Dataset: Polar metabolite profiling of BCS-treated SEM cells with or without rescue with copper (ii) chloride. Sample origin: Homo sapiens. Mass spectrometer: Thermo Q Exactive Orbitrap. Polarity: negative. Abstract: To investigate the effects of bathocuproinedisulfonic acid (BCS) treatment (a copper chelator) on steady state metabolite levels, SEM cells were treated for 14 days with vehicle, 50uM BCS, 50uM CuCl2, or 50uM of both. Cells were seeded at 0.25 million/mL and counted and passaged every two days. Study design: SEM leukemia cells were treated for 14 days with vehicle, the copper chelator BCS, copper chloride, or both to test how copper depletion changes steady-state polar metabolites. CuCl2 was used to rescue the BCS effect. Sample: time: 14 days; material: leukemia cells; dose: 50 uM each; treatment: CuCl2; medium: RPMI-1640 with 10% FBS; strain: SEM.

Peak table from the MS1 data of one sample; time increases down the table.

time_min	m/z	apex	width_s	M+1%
3.21	185.112	3.2e5	100	-
3.21	742.956	2.4e5	21	-
3.21	100.986	1.8e5	75	-
3.21	117.056	1.6e5	24	-
3.23	346.981	1.2e5	19	-
3.23	287.041	4.9e5	12	-
3.23	370.973	2.1e5	15	-
3.23	394.976	1.9e5	15	-
3.23	130.993	1.3e5	60	-
3.23	273.062	1.2e5	13	-
3.23	161.046	1.1e5	40	-
3.25	458.842	1.5e5	18	-
3.25	413.960	1.1e5	16	-
3.25	370.930	1.0e5	10	-
3.26	142.963	1.5e6	9	-
3.26	321.966	1.7e5	10	-
3.26	131.035	1.4e5	55	-
3.26	147.030	1.4e5	64	-
3.26	115.004	1.2e5	7	-
3.28	138.986	1.2e6	7	-
3.28	204.981	7.1e5	13	-
3.28	426.961	2.2e5	7	-
3.28	93.001	1.2e5	16	-
3.30	427.185	1.7e5	6	-
3.30	319.970	1.3e6	16	16
3.30	166.999	5.1e5	18	-
3.30	257.030	4.0e5	17	-
3.30	209.009	3.6e5	7	-
3.30	186.004	3.3e5	12	-
3.30	330.980	2.3e5	6	-
3.30	444.973	2.2e5	82	-
3.30	127.004	2.0e5	22	-
3.30	153.988	1.8e5	6	-
3.30	118.005	1.8e5	52	-
3.30	227.997	1.8e5	8	-
3.30	243.991	1.5e5	7	-
3.30	77.013	1.3e5	60	-
3.30	96.960	1.3e5	6	-
3.32	453.991	5.2e5	15	19
3.32	554.934	1.6e5	13	-
